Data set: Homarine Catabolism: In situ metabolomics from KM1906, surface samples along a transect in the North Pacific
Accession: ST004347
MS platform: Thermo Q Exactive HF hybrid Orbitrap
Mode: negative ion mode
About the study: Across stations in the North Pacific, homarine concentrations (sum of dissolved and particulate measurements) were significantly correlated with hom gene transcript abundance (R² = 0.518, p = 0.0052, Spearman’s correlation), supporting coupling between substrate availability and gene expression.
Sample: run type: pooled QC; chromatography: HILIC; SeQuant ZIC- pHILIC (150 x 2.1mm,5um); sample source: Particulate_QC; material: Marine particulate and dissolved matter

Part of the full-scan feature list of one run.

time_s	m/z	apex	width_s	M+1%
1192	150.066	2.1e5	7	-
1192	93.008	1.4e5	7	-
1192	155.999	1.2e5	13	-
1192	113.035	9.3e4	59	-
1192	150.030	7.7e4	14	-
1192	139.050	7.1e4	16	-
1192	164.082	6.4e4	11	-
1192	71.013	6.1e4	10	-
1192	108.056	5.9e4	14	-
1192	92.966	5.3e4	5	-
1192	168.948	5.2e4	18	-
1192	88.003	5.1e4	5	-
1192	283.630	4.9e4	29	-
1193	131.035	2.9e5	7	-
1193	61.001	2.6e5	155	-
1193	149.046	1.5e5	24	-
1193	172.062	7.6e4	26	-
1193	143.070	5.7e4	8	-
1194	121.051	2.5e5	10	-
1194	94.963	1.5e5	7	-
1194	202.073	1.0e5	23	-
1194	123.901	7.5e4	92	-
1194	120.019	5.7e4	5	-
1194	188.057	5.3e4	5	-
1195	117.928	7.3e4	8	-
1195	103.039	6.7e4	7	-
1196	85.028	6.8e4	92	-
1196	250.922	4.9e4	5	-
1197	61.001	1.6e5	15	-
1199	61.017	3.3e5	8	-
1199	227.046	9.9e4	32	-
1199	215.083	5.7e4	21	-
1200	195.906	5.7e4	14	-
1201	140.046	8.3e4	34	-
1201	201.078	6.8e4	10	-
1202	220.945	6.8e4	6	-
1203	116.019	4.6e4	8	-
1204	212.240	6.0e4	11	-
1205	136.939	5.9e4	17	-
1206	92.024	4.4e5	18	-
1206	136.051	4.2e5	20	-
1206	122.035	4.1e5	5	-
1206	134.035	3.9e5	21	-
1206	66.009	3.8e5	5	-
1206	163.062	3.2e5	27	-
1206	110.035	2.7e5	11	-
1206	82.040	2.6e5	15	-
1206	81.045	2.5e5	19	-
1206	98.024	2.4e5	15	-
1206	121.040	2.3e5	5	-
1206	162.066	1.9e5	22	-
1206	138.066	1.8e5	9	-
1206	124.051	1.7e5	11	-
1206	173.046	1.4e5	7	-
1206	190.073	1.2e5	8	-
1206	227.057	1.2e5	13	-
1206	139.050	1.2e5	15	-
1206	135.055	1.1e5	5	-
1206	191.057	1.0e5	11	-
1206	138.030	9.8e4	6	-
1206	198.078	8.7e4	32	-
1206	127.050	8.4e4	18	-
1206	216.089	8.3e4	25	-
1206	120.019	7.9e4	13	-
1206	160.062	7.8e4	6	-
1206	180.958	7.7e4	19	-
1206	184.062	6.3e4	12	-
1206	72.992	6.0e4	24	-
1206	161.082	5.7e4	24	-
1206	264.943	5.5e4	8	-
1206	165.040	4.9e4	14	-
1206	112.998	4.9e4	15	-
1206	115.003	4.6e4	8	-
1207	130.040	2.4e5	9	-
1207	133.051	1.9e5	34	-
1207	156.000	1.6e5	26	-
1208	182.957	5.1e4	7	-
1210	263.912	6.5e4	12	-
1210	166.061	7.9e4	22	-
1210	84.019	7.9e4	38	-
1211	66.009	4.2e5	4	-
1211	82.029	3.7e5	17	-
1211	122.035	3.6e5	13	-
1211	107.024	2.4e5	17	-
1211	95.024	2.4e5	23	-
1211	65.997	2.3e5	15	-
1211	108.019	2.2e5	9	-
1211	86.024	2.1e5	31	-
1211	125.035	1.9e5	11	-
1211	124.051	1.7e5	5	-
1211	99.019	1.3e5	12	-
1211	135.030	6.5e4	12	-
1211	146.024	6.3e4	7	-
1211	166.951	5.6e4	5	-
1211	200.094	4.9e4	7	-
1212	174.974	6.9e4	72	-
1212	103.039	5.9e4	15	-
1215	161.046	9.6e4	5	-
1215	159.011	5.3e4	5	-
1215	88.003	5.2e4	13	-
1215	137.046	4.9e4	7	-
1216	164.046	1.1e5	9	-
1217	96.976	3.8e5	6	-
1217	150.030	8.1e4	23	-
1217	142.962	6.4e4	59	-
1217	100.039	5.4e4	20	-
1218	71.013	7.7e4	16	-
1219	117.928	5.2e4	8	-
1220	61.017	1.1e5	10	-
1220	141.965	7.2e4	20	-
1220	136.978	5.2e4	13	-
1221	179.057	6.2e4	8	-
1221	61.009	5.1e4	14	-
1222	129.055	8.7e4	69	-
1223	212.017	1.1e5	55	-
1224	61.036	5.5e4	14	-
1224	134.985	5.4e4	10	-
1224	203.936	5.4e4	5	-
1224	185.010	4.9e4	19	-
1225	166.952	5.7e4	11	-
1227	63.961	5.6e4	6	-
1228	168.948	4.9e4	4	-
1229	80.011	6.6e4	53	-
1230	258.921	6.1e4	6	-
1230	195.906	4.8e4	13	-
1231	146.024	7.5e4	12	-
1231	283.630	5.6e4	43	-
1232	212.016	1.1e5	43	-
1233	108.056	5.4e4	12	-
1235	141.000	1.9e5	14	-
1235	150.030	6.7e4	10	-
1235	92.966	6.5e4	28	-
1235	133.040	6.4e4	7	-
1235	129.030	5.7e4	6	-
1235	188.057	5.5e4	12	-
1235	133.059	5.3e4	9	-
1236	61.017	2.6e5	5	-
1236	216.089	6.2e4	9	-
1237	206.163	5.5e4	11	-
1238	172.062	1.0e5	21	-
1238	164.046	9.4e4	13	-
1238	201.078	5.8e4	11	-
1239	61.017	3.2e5	4	-
1239	66.009	2.7e5	10	-
1239	212.236	1.3e5	17	-
1239	67.029	6.3e4	9	-
1239	164.082	5.7e4	6	-
1240	96.976	3.9e5	33	-
1240	198.078	6.1e4	5	-
1241	136.978	6.5e4	13	-
1241	187.930	4.6e4	11	-
1244	61.001	1.9e5	22	-
1245	63.961	5.0e4	17	-
1246	135.035	6.4e4	7	-
1246	227.202	4.5e4	9	-
1247	72.992	5.1e4	17	-
1248	227.042	8.9e4	31	-
1248	173.977	6.4e4	24	-
1249	135.055	6.4e4	18	-
1249	203.936	6.1e4	12	-
1249	250.922	4.9e4	5	-
1249	123.901	4.8e4	13	-
1250	191.057	6.1e4	5	-
1250	168.948	4.9e4	8	-
1251	166.951	6.4e4	19	-
1252	117.928	5.4e4	22	-
1253	71.013	6.3e4	25	-
1254	195.947	8.5e4	5	-
1254	61.036	5.9e4	10	-
1255	195.905	7.5e4	19	-
1256	61.017	2.6e5	8	-
1257	176.046	1.0e5	9	-
1257	156.056	8.9e4	15	-
1257	191.093	7.5e4	21	-
1258	263.912	1.0e5	6	-
1258	141.965	6.4e4	14	-
1259	159.067	3.7e5	18	-
1259	172.062	1.8e5	13	-
1259	184.062	1.2e5	15	-
1259	160.062	1.1e5	10	-
1259	228.089	1.0e5	17	-
1259	188.057	1.0e5	14	-
1259	137.046	1.0e5	20	-
1259	161.082	1.0e5	15	-
1259	165.077	9.2e4	23	-
1259	169.051	8.7e4	13	-
1259	147.030	8.6e4	7	-
1259	200.094	8.5e4	15	-
1259	151.062	8.1e4	20	-
1259	210.078	8.0e4	13	-
1259	218.068	7.8e4	4	-
1259	142.040	7.7e4	6	-
1259	165.018	7.5e4	59	-
1259	117.045	7.0e4	6	-
1259	151.050	6.9e4	10	-
1259	135.035	6.3e4	10	-
1259	174.078	6.2e4	7	-
1259	143.070	6.2e4	44	-
1259	192.077	5.6e4	7	-
1259	214.081	3.9e5	24	-
